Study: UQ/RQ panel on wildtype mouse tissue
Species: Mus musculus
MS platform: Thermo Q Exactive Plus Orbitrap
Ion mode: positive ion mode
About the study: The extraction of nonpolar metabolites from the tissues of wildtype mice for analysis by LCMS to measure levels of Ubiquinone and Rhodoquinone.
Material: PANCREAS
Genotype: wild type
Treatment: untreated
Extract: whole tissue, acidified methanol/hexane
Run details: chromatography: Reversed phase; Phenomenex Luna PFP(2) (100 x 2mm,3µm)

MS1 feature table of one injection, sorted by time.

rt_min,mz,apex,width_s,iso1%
9.72,663.337,2.6e4,2,-
9.72,979.397,2.6e4,2,-
9.72,807.047,2.4e4,2,-
9.72,730.218,2.2e4,2,-
9.72,798.037,2.1e4,1,-
9.72,621.658,1.6e4,2,-
9.72,619.661,1.5e4,1,-
9.72,910.527,3.0e4,1,-
9.72,949.406,2.9e4,2,-
9.72,849.993,2.9e4,1,-
9.72,982.406,2.7e4,1,-
9.72,787.018,2.6e4,1,-
9.72,927.961,2.3e4,2,-
9.72,996.409,2.1e4,2,-
9.72,945.962,2.0e4,2,-
9.72,625.749,1.9e4,1,-
9.72,637.659,1.8e4,1,-
9.72,729.221,1.5e4,1,-
9.73,917.448,4.6e4,1,57
9.73,963.556,3.5e4,2,-
9.73,996.392,3.1e4,1,-
9.73,796.021,3.1e4,5,-
9.73,972.399,2.9e4,2,-
9.73,783.011,2.7e4,1,-
9.73,924.951,2.3e4,1,-
9.73,942.478,4.6e4,1,-
9.73,928.778,4.5e4,4,54
9.73,821.945,4.2e4,1,-
9.73,950.556,3.8e4,4,-
9.73,940.425,3.3e4,2,-
9.73,880.987,3.1e4,1,-
9.73,806.017,3.0e4,2,-
9.73,899.970,2.9e4,1,-
9.73,932.451,2.9e4,1,-
9.73,789.020,2.6e4,7,-
9.73,974.390,2.4e4,1,-
9.73,786.027,2.4e4,3,-
9.73,733.416,2.3e4,4,-
9.73,800.046,2.3e4,2,-
9.73,923.956,2.2e4,2,-
9.73,929.959,2.0e4,2,-
9.73,817.552,1.8e4,1,-
9.73,608.154,1.8e4,2,-
9.73,857.992,4.2e4,3,-
9.73,863.982,3.8e4,1,-
9.73,953.426,3.6e4,2,-
9.73,860.995,3.6e4,2,-
9.73,889.992,3.3e4,2,76
9.73,960.376,3.3e4,2,81
9.73,800.466,3.2e4,2,-
9.73,967.392,3.1e4,1,-
9.73,895.007,3.1e4,3,-
9.73,866.993,3.1e4,3,-
9.73,830.959,3.0e4,1,-
9.73,823.967,3.0e4,2,-
9.73,955.406,3.0e4,2,-
9.73,911.969,2.8e4,2,-
9.73,975.430,2.8e4,2,-
9.73,824.978,2.7e4,2,-
9.73,990.413,2.7e4,2,-
9.73,796.444,2.3e4,1,-
9.73,908.951,2.2e4,1,-
9.73,600.488,1.8e4,1,-
9.73,803.022,4.0e4,4,-
9.73,927.521,3.9e4,1,-
9.73,898.492,3.7e4,5,-
9.73,861.968,3.7e4,2,-
9.73,935.409,3.5e4,2,-
9.73,864.994,3.5e4,4,-
9.73,822.960,3.4e4,1,-
9.73,820.956,3.4e4,3,-
9.73,877.998,3.4e4,3,-
9.73,834.956,3.2e4,2,130
9.73,981.393,3.1e4,2,-
9.73,829.975,3.0e4,3,-
9.73,921.941,2.4e4,2,-
9.73,941.957,2.4e4,1,-
9.73,890.992,2.4e4,1,-
9.73,910.957,2.1e4,2,162
9.73,944.956,2.1e4,2,-
9.74,777.555,4.6e4,5,-
9.74,905.486,4.5e4,2,-
9.74,906.504,4.5e4,3,-
9.74,833.442,4.3e4,1,-
9.74,832.451,4.3e4,2,-
9.74,837.961,4.3e4,3,-
9.74,804.453,4.1e4,1,-
9.74,868.984,4.0e4,4,-
9.74,844.994,3.9e4,4,-
9.74,845.995,3.8e4,3,-
9.74,867.987,3.8e4,4,-
9.74,923.494,3.3e4,2,-
9.74,880.000,3.3e4,2,-
9.74,876.988,3.0e4,3,-
9.74,872.987,2.9e4,3,-
9.74,925.959,2.9e4,2,-
9.74,973.410,2.9e4,1,96
9.74,916.960,2.9e4,1,-
9.74,831.987,2.8e4,4,-
9.74,785.002,2.8e4,4,66
9.74,964.403,2.8e4,2,-
9.74,964.557,2.5e4,2,-
9.74,989.423,2.4e4,2,-
9.74,935.936,2.4e4,1,-
9.74,909.963,2.2e4,2,-
9.74,993.407,2.2e4,2,-
9.74,900.972,2.1e4,2,-
9.74,731.416,1.9e4,4,-
9.74,795.567,4.5e4,5,-
9.74,902.503,4.5e4,1,-
9.74,856.980,4.5e4,4,-
9.74,847.989,4.2e4,2,-
9.74,859.989,4.0e4,1,-
9.74,846.979,4.0e4,2,-
9.74,833.967,3.9e4,2,153
9.74,805.021,3.4e4,3,-
9.74,858.987,3.3e4,3,-
9.74,835.962,3.3e4,2,-
9.74,790.019,3.1e4,6,-
9.74,878.989,3.1e4,1,-
9.74,893.999,2.8e4,2,-
9.74,816.531,2.8e4,2,-
9.74,775.517,2.7e4,3,-
9.74,913.955,2.7e4,1,-
9.74,797.024,2.7e4,2,-
9.74,888.003,2.4e4,1,-
9.74,904.986,2.3e4,1,-
9.74,928.942,1.9e4,2,-
9.74,804.467,4.6e4,2,-
9.74,849.960,4.5e4,1,157
9.74,836.961,4.4e4,4,-
9.74,897.499,4.0e4,3,-
9.74,865.984,3.9e4,2,-
9.74,881.987,3.8e4,3,167
9.74,828.968,3.7e4,2,-
9.74,817.440,2.6e4,1,-
9.74,778.016,2.3e4,2,-
9.75,882.999,4.2e4,2,-
9.75,840.458,3.6e4,3,-
9.75,831.447,2.8e4,3,-
9.75,919.951,2.8e4,3,-
9.75,862.990,2.6e4,2,-
9.75,781.013,2.6e4,3,-
9.75,811.962,2.2e4,1,-
9.75,904.479,3.9e4,1,-
9.75,794.010,3.8e4,4,-
9.75,883.983,3.4e4,1,-
9.75,895.968,2.9e4,1,-
9.75,655.571,2.2e4,3,-
9.75,787.014,2.7e4,3,-
9.75,873.986,2.5e4,3,-
9.75,716.520,4.3e4,3,-
9.75,890.488,4.0e4,1,-
9.75,921.508,3.3e4,2,-
9.75,832.462,3.1e4,3,-
9.75,650.523,2.4e4,2,-
9.75,843.670,2.0e4,7,-
9.76,899.494,4.2e4,1,-
9.76,797.012,3.2e4,1,55
9.76,782.016,3.0e4,4,-
9.76,802.024,2.4e4,3,-
9.76,776.009,2.2e4,1,-
9.76,901.955,2.2e4,2,-
9.76,932.461,2.1e4,1,-
9.76,771.988,2.1e4,4,-
9.76,891.473,4.5e4,12,-
9.76,757.564,4.3e4,7,-
9.76,791.019,3.3e4,5,-
9.76,806.003,2.9e4,1,-
9.76,830.980,2.2e4,2,-
9.76,876.000,2.0e4,1,-
9.76,880.983,3.5e4,2,-
9.76,920.499,3.0e4,1,-
9.76,838.980,2.6e4,3,-
9.76,964.551,2.1e4,1,-
9.76,716.524,4.2e4,8,-
9.76,795.035,3.8e4,4,-
9.76,630.551,2.8e4,1,-
9.76,817.025,2.6e4,1,-
9.76,861.980,2.4e4,2,-
9.76,706.536,2.3e4,3,-
9.76,824.607,2.1e4,3,-
9.76,800.045,1.7e4,1,-
9.77,818.451,3.9e4,4,68
9.77,697.489,3.3e4,10,-
9.77,776.001,3.1e4,1,54
9.77,653.546,2.8e4,2,-
9.77,829.992,2.6e4,1,-
9.77,845.987,2.4e4,1,-
9.77,833.594,2.4e4,5,-
9.77,884.986,2.4e4,1,-
9.77,807.013,2.1e4,3,-
9.77,822.587,2.0e4,2,-
9.77,769.008,1.6e4,2,-
9.77,774.018,2.3e4,3,-
9.77,788.024,2.2e4,5,-
9.77,900.486,3.7e4,1,-
9.77,717.414,1.8e4,3,-
9.77,918.456,4.2e4,2,-
9.77,870.449,3.5e4,1,-
